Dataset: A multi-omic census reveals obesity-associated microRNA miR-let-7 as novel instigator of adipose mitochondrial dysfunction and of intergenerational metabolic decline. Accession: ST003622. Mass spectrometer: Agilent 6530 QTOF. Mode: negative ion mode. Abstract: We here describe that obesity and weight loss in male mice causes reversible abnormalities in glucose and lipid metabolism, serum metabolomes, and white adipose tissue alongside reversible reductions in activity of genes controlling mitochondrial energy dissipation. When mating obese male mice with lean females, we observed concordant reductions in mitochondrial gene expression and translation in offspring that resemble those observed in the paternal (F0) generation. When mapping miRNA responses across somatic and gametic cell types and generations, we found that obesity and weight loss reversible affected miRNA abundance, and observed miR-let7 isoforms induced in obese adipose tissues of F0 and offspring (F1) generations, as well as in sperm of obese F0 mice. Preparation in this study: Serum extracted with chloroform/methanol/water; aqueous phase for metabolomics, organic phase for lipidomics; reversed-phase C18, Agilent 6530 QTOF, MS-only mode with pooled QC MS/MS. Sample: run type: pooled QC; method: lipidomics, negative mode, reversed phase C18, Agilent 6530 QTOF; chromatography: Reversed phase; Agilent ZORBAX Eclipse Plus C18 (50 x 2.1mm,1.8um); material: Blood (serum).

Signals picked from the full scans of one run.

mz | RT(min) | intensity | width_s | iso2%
160.064 | 10.12 | 1.1e3 | 3 | -
209.006 | 10.13 | 2.9e3 | 156 | -
358.998 | 10.15 | 2.7e3 | 204 | -
447.034 | 10.15 | 2.0e3 | 4 | -
772.997 | 10.15 | 1.1e3 | 21 | -
253.033 | 10.15 | 1.7e3 | 10 | -
687.000 | 10.15 | 1.3e3 | 5 | -
159.116 | 10.15 | 1.2e3 | 5 | -
467.308 | 10.15 | 1.1e3 | 19 | -
499.035 | 10.16 | 1.6e3 | 21 | -
239.002 | 10.16 | 1.4e3 | 15 | -
146.973 | 10.16 | 1.2e3 | 29 | -
274.965 | 10.16 | 1.2e3 | 16 | -
269.246 | 10.17 | 1.2e3 | 7 | -
301.008 | 10.18 | 1.5e3 | 5 | -
134.050 | 10.18 | 1.3e3 | 8 | -
401.140 | 10.19 | 1.2e3 | 19 | -
198.977 | 10.20 | 1.8e3 | 22 | -
499.171 | 10.20 | 1.5e3 | 14 | -
155.003 | 10.20 | 2.6e3 | 12 | -
101.003 | 10.20 | 2.3e3 | 9 | -
794.760 | 10.20 | 1.6e3 | 8 | -
684.985 | 10.20 | 1.2e3 | 4 | -
113.073 | 10.21 | 3.0e3 | 4 | -
449.002 | 10.21 | 2.6e3 | 85 | -
778.764 | 10.21 | 1.1e3 | 7 | -
374.996 | 10.22 | 3.1e3 | 267 | -
690.996 | 10.22 | 1.8e3 | 67 | -
337.228 | 10.22 | 1.1e3 | 6 | -
403.007 | 10.24 | 2.9e3 | 93 | -
366.994 | 10.24 | 1.5e3 | 4 | -
233.032 | 10.24 | 1.4e3 | 12 | -
792.027 | 10.24 | 1.2e3 | 50 | -
795.762 | 10.24 | 1.1e3 | 8 | -
156.029 | 10.24 | 1.1e3 | 8 | -
441.002 | 10.25 | 2.2e3 | 124 | -
225.021 | 10.25 | 1.7e3 | 12 | -
423.130 | 10.25 | 1.7e3 | 18 | -
489.285 | 10.25 | 1.4e3 | 11 | -
241.218 | 10.25 | 1.1e3 | 13 | -
663.025 | 10.25 | 1.1e3 | 12 | -
155.031 | 10.25 | 1.7e3 | 4 | -
159.114 | 10.26 | 1.3e3 | 8 | -
288.022 | 10.27 | 1.8e3 | 3 | -
389.030 | 10.27 | 1.5e3 | 5 | -
529.020 | 10.27 | 1.1e3 | 3 | -
892.829 | 10.28 | 1.5e3 | 7 | -
472.009 | 10.29 | 1.1e3 | 59 | -
374.022 | 10.30 | 1.1e3 | 3 | -
464.138 | 10.30 | 1.1e3 | 10 | -
171.101 | 10.30 | 1.3e3 | 10 | -
389.034 | 10.30 | 1.2e3 | 3 | -
288.017 | 10.31 | 1.9e3 | 2 | -
309.180 | 10.31 | 1.6e3 | 7 | -
227.204 | 10.31 | 1.1e3 | 41 | -
478.996 | 10.32 | 1.3e3 | 6 | -
348.968 | 10.32 | 1.2e3 | 6 | -
146.972 | 10.32 | 1.2e3 | 5 | -
307.030 | 10.33 | 1.6e3 | 13 | -
238.999 | 10.33 | 1.5e3 | 3 | -
467.306 | 10.33 | 1.3e3 | 31 | -
383.016 | 10.34 | 1.2e3 | 9 | -
605.004 | 10.35 | 1.6e3 | 10 | -
422.998 | 10.35 | 1.3e3 | 40 | -
593.026 | 10.35 | 1.2e3 | 5 | -
155.008 | 10.35 | 2.8e3 | 5 | -
101.006 | 10.35 | 2.0e3 | 3 | -
378.104 | 10.36 | 1.1e3 | 9 | -
240.982 | 10.37 | 1.6e3 | 50 | -
303.002 | 10.37 | 1.3e3 | 29 | -
192.962 | 10.37 | 1.2e3 | 27 | -
308.000 | 10.37 | 1.1e3 | 6 | -
239.004 | 10.38 | 1.2e3 | 4 | -
253.035 | 10.39 | 1.9e3 | 19 | -
203.031 | 10.39 | 1.8e3 | 13 | -
421.162 | 10.39 | 1.5e3 | 6 | -
397.229 | 10.39 | 1.2e3 | 13 | -
325.186 | 10.39 | 1.1e3 | 14 | -
649.014 | 10.40 | 1.8e3 | 93 | -
181.073 | 10.40 | 1.2e3 | 14 | -
396.988 | 10.40 | 1.2e3 | 69 | -
403.118 | 10.40 | 1.2e3 | 3 | -
687.007 | 10.40 | 1.5e3 | 20 | -
282.977 | 10.40 | 1.4e3 | 38 | -
464.131 | 10.40 | 1.1e3 | 6 | -
311.168 | 10.41 | 1.1e3 | 9 | -
202.034 | 10.42 | 1.7e3 | 27 | -
151.001 | 10.42 | 1.6e3 | 32 | -
160.061 | 10.42 | 1.3e3 | 12 | -
489.286 | 10.44 | 1.4e3 | 25 | -
482.152 | 10.45 | 1.7e3 | 135 | -
906.852 | 10.45 | 1.2e3 | 10 | -
523.004 | 10.46 | 2.0e3 | 73 | -
256.238 | 10.46 | 1.9e3 | 9 | -
478.996 | 10.46 | 1.3e3 | 3 | -
130.946 | 10.46 | 1.3e3 | 58 | -
581.034 | 10.46 | 1.3e3 | 19 | -
529.023 | 10.46 | 1.2e3 | 7 | -
469.207 | 10.46 | 1.2e3 | 3 | -
949.004 | 10.46 | 1.1e3 | 46 | -
